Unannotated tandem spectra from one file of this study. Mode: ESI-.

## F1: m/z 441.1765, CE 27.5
59.0125	100
108.0205	11
177.0912	10

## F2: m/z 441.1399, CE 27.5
59.0124	25
71.0125	14
85.0282	20
89.0230	12
101.0233	11
103.0388	37
113.0230	7
119.0340	6
134.0362	34
160.0157	19
161.0235	6
175.0391	28
176.0466	9
191.0708	12
193.0497	31
235.0608	17
265.0927	100
441.1396	63

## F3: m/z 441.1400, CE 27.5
59.0125	20
71.0126	9
85.0283	16
89.0231	10
101.0234	7
103.0389	33
113.0233	6
134.0363	34
149.0600	5
160.0157	18
175.0392	27
176.0469	9
191.0708	12
193.0497	28
235.0604	15
265.0929	100
295.0822	5
441.1398	81

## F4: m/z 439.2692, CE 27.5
59.0124	6
85.0281	5
160.8411	5
161.0444	16
162.8383	12
277.2171	100
278.2206	7

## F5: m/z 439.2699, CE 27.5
59.0125	10
71.0125	9
113.0230	5
277.2170	100
278.2209	9
291.2329	7
319.2282	4
331.2270	5

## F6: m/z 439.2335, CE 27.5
59.0125	100
71.0125	7
73.0282	4
101.0232	6
235.0971	8

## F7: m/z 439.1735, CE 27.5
59.0126	51
71.0125	14
75.0075	10
84.0621	8
85.0282	9
87.0074	8
96.9587	19
101.0230	10
111.0073	11
113.0230	9
165.0546	15
195.0648	13
379.1786	14
439.1723	100

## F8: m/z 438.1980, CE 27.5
59.0125	14
61.9870	100
151.0392	4

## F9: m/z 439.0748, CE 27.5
78.9578	12
96.9589	100
96.9685	28

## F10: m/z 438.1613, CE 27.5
59.0125	57
61.9870	100

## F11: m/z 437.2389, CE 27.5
59.0125	100
71.0125	7
101.0232	5
335.2070	11

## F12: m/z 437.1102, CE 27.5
59.0124	5
71.0124	3
72.9918	2
75.0074	7
93.0333	4
99.0078	2
103.0025	5
111.0076	8
112.9868	16
142.9976	10
145.0136	2
173.0078	4
173.0450	2
199.0410	4
217.0518	21
289.0379	7
345.0630	4
437.1123	100

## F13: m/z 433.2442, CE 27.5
59.0125	100
71.0125	7
101.0232	4
113.0234	5
122.0363	9
373.2231	9
391.2337	6

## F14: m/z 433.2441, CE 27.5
59.0125	100
71.0125	6

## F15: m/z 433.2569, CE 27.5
59.0125	45
71.0124	7
87.0439	26
99.9246	5
152.9942	6
263.2372	10
279.2321	4
289.2529	10
307.2642	100
308.2672	9
351.2545	8

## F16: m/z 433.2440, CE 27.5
59.0125	100
71.0125	60
72.9918	5
73.0282	7
85.0282	15
89.0231	58
95.0125	4
101.0232	36
113.0233	22
119.0339	26
143.0342	5
161.0446	11
179.0553	8
271.1911	5
433.2453	18

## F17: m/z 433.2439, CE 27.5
59.0125	100
71.0125	58
72.9917	4
73.0282	6
83.0126	4
85.0282	16
87.0439	5
89.0231	56
101.0232	34
113.0233	25
119.0338	28
143.0339	5
161.0446	10
179.0554	8
271.1912	6
433.2449	18

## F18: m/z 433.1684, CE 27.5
59.0125	100
69.9303	5
164.1143	8
198.0914	21
199.2237	6
200.2223	5
316.9040	6
337.2161	8
403.2920	6

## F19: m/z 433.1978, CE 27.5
59.0125	8
94.0650	8
120.0445	6
122.0601	29
124.0757	35
136.0393	13
148.0394	62
150.0551	17
166.0501	18
168.0658	11
231.1137	7
273.1243	39
291.1349	41
317.1139	11
335.1246	100
336.1283	6
389.2079	8
433.1953	19

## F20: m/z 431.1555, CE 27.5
59.0125	100
71.0125	88
83.0128	11
85.0283	82
89.0232	87
101.0233	52
113.0234	30
119.0340	35
119.0488	28
131.0339	21
137.0600	10
149.0445	18
191.0184	20
191.0555	24
209.0292	18
233.0659	10
299.1134	57
431.1613	45

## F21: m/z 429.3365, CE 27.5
59.0124	1
69.6167	1
429.3369	100

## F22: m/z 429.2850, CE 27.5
59.0125	100
61.9870	5
295.2271	11

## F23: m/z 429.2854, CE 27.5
59.0125	100

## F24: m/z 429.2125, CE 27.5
59.0125	100
71.0125	8
138.0676	5
153.0911	13
225.1490	17

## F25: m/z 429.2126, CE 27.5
59.0125	100
71.0125	23
73.0282	10
83.0125	4
85.0282	10
87.0074	8
99.0439	5
101.0232	13
113.0232	7
151.1119	7
161.0446	6
181.1227	15
225.1492	10
369.1917	7
387.2020	18
429.2125	5

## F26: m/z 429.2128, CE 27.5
59.0125	100
71.0125	28
73.0281	9
83.0126	5
85.0282	16
99.0075	5
101.0232	23
113.0233	11
161.0446	9
343.2122	23
429.2115	27

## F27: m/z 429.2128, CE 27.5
59.0125	100
71.0125	9
73.0281	4
85.0282	4
101.0232	6
161.0446	4
225.1490	24

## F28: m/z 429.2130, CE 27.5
57.0332	4
59.0125	73
71.0125	11
71.0489	6
101.0231	5
137.0961	7
151.1120	6
153.0916	5
163.1118	4
181.1226	7
195.1384	8
203.0552	5
207.1385	5
225.1490	100
226.1526	7

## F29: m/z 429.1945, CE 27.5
99.9245	5
115.9196	100
116.9196	4
116.9274	6
172.9538	6
429.1956	5

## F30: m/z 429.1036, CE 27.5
59.0125	70
71.0125	20
85.0282	16
89.0231	9
92.0493	10
93.0333	32
101.0231	12
121.0284	10
136.0153	14
137.0234	32
179.0342	21
181.0135	23
223.0244	44
249.0956	11
265.0906	8
283.0458	83
343.0667	36
429.1027	100

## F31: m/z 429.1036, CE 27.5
57.0332	15
71.0124	6
72.9919	4
83.0125	9
85.0282	100
101.0233	5
111.0076	29
121.0284	5
125.0232	8
129.0183	42
137.0234	4
149.0232	9
161.0444	4
164.0470	5
205.0346	33
223.0434	17
223.0617	4

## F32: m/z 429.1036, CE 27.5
59.0125	79
71.0125	18
85.0281	15
89.0232	10
92.0493	8
93.0333	30
101.0231	9
103.0389	10
121.0282	9
136.0153	10
137.0235	24
179.0341	17
181.0132	19
223.0243	35
249.0961	9
283.0458	68
343.0668	36
429.1028	100

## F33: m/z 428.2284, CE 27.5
59.0125	12
61.9870	100

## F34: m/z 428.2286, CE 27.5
59.0125	15
61.9870	100
198.0917	6

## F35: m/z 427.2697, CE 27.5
59.0125	100
293.2117	10

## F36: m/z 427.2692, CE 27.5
59.0125	100
293.2115	4

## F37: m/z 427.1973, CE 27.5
59.0125	100
71.0126	14
73.0282	9
85.0283	4
101.0232	7
113.0234	4
163.1121	10
181.1226	23
190.0994	6
205.1227	7

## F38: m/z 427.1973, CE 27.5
59.0125	100
71.0126	20
73.0282	18
83.0126	6
85.0283	6
87.0075	5
89.0232	7
93.0334	5
101.0232	17
102.9847	10
113.0233	8
113.0598	4
163.1115	5
181.1225	9
187.1119	8
205.1225	11
263.0913	4
385.1893	7

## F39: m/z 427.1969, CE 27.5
59.0125	100
71.0125	20
73.0282	18
83.0126	5
85.0281	7
87.0075	4
89.0232	6
93.0332	7
101.0232	16
102.9847	13
113.0232	8
137.0233	7
163.1118	6
181.1224	10
187.1118	6
205.1227	12
263.0919	5
385.1883	5

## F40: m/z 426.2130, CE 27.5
59.0125	28
61.9870	70
198.0920	8
211.0394	55
227.0708	100
228.0742	8
304.0613	7

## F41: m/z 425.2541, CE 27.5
59.0125	100
61.9870	7
71.0125	30
72.9917	7
115.0025	16
133.0133	10
291.1965	13
309.2070	96
310.2105	8
425.2546	4

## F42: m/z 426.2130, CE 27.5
59.0125	28
61.9870	70
198.0920	8
211.0394	55
227.0708	100
228.0742	8
304.0613	7

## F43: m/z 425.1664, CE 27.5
59.0125	100
71.0126	21
101.0232	4
147.0650	6
201.0761	6
263.1147	5
305.1236	8

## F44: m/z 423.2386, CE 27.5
59.0125	100
201.1279	5

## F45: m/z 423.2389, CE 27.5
59.0125	100
71.0126	4
201.1285	6

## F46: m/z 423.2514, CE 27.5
78.9577	5
255.2325	100
256.2359	8
423.2517	8

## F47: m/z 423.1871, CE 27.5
59.0125	100
71.0125	10
89.0231	5
101.0231	8
303.1452	5
321.1552	10
363.1638	5

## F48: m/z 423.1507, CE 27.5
59.0125	100
69.0332	11
71.0125	67
73.0281	12
85.0281	14
89.0231	67
97.0283	18
99.0076	16
101.0232	20
113.0231	10
115.0391	5
125.0233	33
131.0339	8
149.0447	11
161.0444	6
191.0552	5
233.0663	28
293.0875	24

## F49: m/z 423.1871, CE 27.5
59.0125	100
71.0125	19
73.0281	4
85.0282	8
89.0231	12
101.0232	9
113.0234	7
161.0443	4
303.1443	9
321.1549	13
363.1661	6

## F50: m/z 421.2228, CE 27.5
59.0125	100
71.0126	5

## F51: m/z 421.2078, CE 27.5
59.0125	100
71.0125	56
75.0074	15
83.0124	7
85.0281	14
87.0074	9
89.0231	25
101.0232	22
111.0076	7
113.0234	16
116.9274	10
119.0340	8
120.0114	9
177.0400	9
195.0502	20
377.1813	79
378.1853	8
421.2095	59

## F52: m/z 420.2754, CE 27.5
121.0284	100
420.2753	53

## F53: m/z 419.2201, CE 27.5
59.0125	100
61.9870	36
62.0051	12
68.9972	13
71.0124	24
80.9796	11
83.1071	15
85.0280	19
96.9589	13
99.0076	30
160.8415	35
227.1577	14
345.1343	14
345.2047	17

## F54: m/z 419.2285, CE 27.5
59.0125	100

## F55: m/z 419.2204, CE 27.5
59.0125	100
61.9870	28
71.0127	19
75.0072	14
85.0282	23
99.0078	20
108.0206	19
137.9979	15
156.0054	17
157.1395	16
160.8415	48
218.1112	13
306.2107	16
358.1455	14

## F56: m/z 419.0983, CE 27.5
108.0205	100
109.0288	13
121.0285	5
152.0105	48
153.0184	16
419.0982	63

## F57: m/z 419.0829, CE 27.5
59.0125	100
71.0126	35
83.0124	12
85.0281	26
87.0074	11
89.0230	23
101.0231	22
109.0282	14
111.0076	31
113.0231	14
123.0441	14
125.0230	19
130.0861	20
135.0440	86
151.0389	35
169.1336	24
205.0348	12
255.1342	14

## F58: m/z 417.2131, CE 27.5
59.0125	100

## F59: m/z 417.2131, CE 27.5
59.0125	100

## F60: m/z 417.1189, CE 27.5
59.0125	21
71.0125	12
89.0231	6
96.9918	6
101.0232	8
121.0284	12
134.0363	17
149.0234	10
159.0441	8
164.0470	6
189.0551	7
193.0499	6
297.0765	5
311.0919	9
325.0717	13
340.0948	7
355.1184	8
417.1190	100

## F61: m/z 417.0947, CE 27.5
117.0334	10
319.0610	5
320.0674	4
335.0923	100
336.0958	10

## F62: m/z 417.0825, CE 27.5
57.0332	15
59.0125	38
71.0125	14
72.9918	6
83.0124	7
85.0282	100
89.0231	4
101.0233	7
111.0076	15
121.0283	58
129.0183	29
133.0130	5
133.0646	7
161.0600	6
173.0081	6
181.0506	5
189.0546	10
251.0557	15

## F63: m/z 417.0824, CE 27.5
57.0332	13
59.0125	12
71.0125	12
72.9917	5
83.0126	6
85.0282	100
89.0231	5
101.0230	6
111.0076	14
121.0284	51
129.0182	26
133.0648	5
161.0597	6
173.0082	8
181.0502	6
189.0546	10
251.0555	12

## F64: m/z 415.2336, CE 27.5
59.0125	100
71.0125	4

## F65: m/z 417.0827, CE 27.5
57.0332	14
59.0125	24
71.0125	14
72.9918	5
83.0126	6
85.0282	100
89.0232	4
101.0233	7
111.0076	14
121.0284	56
129.0183	27
133.0647	6
161.0600	5
173.0084	9
189.0550	11
251.0559	14

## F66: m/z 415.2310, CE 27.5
59.0124	5
74.9897	6
77.0053	67
99.0439	6
289.2171	8
337.2170	100
338.2203	13
371.2581	7
415.2322	13

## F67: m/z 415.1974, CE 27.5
59.0125	100
71.0125	42
73.0282	62
83.0126	17
85.0282	5
89.0232	14
101.0232	58
113.0233	12
119.0339	4
161.0447	10
193.1228	8
373.1863	8
415.1953	19

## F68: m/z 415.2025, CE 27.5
79.0540	4
146.0238	12
147.0317	9
155.0732	7
180.0809	7
198.0917	100
199.0951	7

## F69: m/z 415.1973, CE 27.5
59.0125	100

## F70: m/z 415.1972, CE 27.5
59.0125	100

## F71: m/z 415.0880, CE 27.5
57.0332	11
59.0125	5
85.0282	100
129.0183	9
147.0288	13
191.0189	27
209.0296	7

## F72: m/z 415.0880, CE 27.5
57.0331	5
59.0125	22
71.0126	9
85.0281	10
89.0231	4
103.0388	16
123.0441	36
151.0025	5
151.0390	8
166.0264	7
167.0340	100
181.0504	7
191.0343	16
209.0450	35
211.0609	6
265.0926	10
269.0669	7
371.0975	5

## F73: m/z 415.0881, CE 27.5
57.0332	12
59.0125	6
71.0126	4
85.0282	100
111.0076	5
129.0182	9
147.0288	12
191.0189	30
209.0296	10

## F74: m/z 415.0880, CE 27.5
57.0332	13
59.0125	10
71.0125	10
75.0073	4
85.0282	100
111.0075	5
129.0182	8
147.0288	8
149.0233	4
191.0189	32
209.0296	47

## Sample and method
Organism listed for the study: Citrus trifoliata
Mass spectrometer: Q Exactive
Project: Reference metabolome of Citrus trifoliata, several tissues, redundant spectra removed
